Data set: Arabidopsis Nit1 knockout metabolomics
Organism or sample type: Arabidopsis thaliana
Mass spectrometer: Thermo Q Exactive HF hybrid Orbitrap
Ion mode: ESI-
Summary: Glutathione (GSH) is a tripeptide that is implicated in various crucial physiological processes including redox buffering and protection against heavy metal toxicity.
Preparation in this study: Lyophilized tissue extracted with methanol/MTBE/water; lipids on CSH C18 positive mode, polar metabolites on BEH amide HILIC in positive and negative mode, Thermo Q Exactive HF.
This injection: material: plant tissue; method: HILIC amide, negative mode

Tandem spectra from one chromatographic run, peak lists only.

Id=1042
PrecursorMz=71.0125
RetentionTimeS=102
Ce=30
m/z, Relative
53.0020, 27
71.0125, 999

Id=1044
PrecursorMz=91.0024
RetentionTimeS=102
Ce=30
m/z, Relative
74.2521, 937
74.8847, 999
76.2001, 983

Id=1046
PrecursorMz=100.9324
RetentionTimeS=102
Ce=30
m/z, Relative
59.0125, 24
71.0124, 15
73.0281, 24
100.9324, 999

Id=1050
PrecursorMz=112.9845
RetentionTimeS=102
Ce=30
m/z, Relative
68.9945, 999
73.9986, 22
74.0614, 24
74.9529, 25
97.9675, 27

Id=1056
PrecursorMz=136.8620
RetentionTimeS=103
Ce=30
m/z, Relative
66.0337, 11
93.0446, 999
109.0286, 45
136.8617, 406

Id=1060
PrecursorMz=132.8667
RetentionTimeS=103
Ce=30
m/z, Relative
71.0127, 11
90.9616, 5
115.0026, 12
132.8668, 999

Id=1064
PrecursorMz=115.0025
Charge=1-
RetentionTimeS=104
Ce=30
m/z, Relative
64.8940, 13
71.0125, 999
87.0839, 11
104.9683, 12
115.0029, 84

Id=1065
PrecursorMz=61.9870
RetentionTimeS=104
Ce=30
m/z, Relative
61.9870, 999

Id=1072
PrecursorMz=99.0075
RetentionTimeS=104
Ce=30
m/z, Relative
52.9077, 59
71.0125, 999
99.0077, 129

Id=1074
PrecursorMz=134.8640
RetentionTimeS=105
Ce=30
m/z, Relative
134.8351, 8
134.8643, 999
134.8937, 214

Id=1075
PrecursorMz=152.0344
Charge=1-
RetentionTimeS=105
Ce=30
m/z, Relative
108.0443, 999
152.0344, 257

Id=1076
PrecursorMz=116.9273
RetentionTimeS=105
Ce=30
m/z, Relative
71.0128, 12
73.0283, 35
99.9246, 160
116.9274, 999
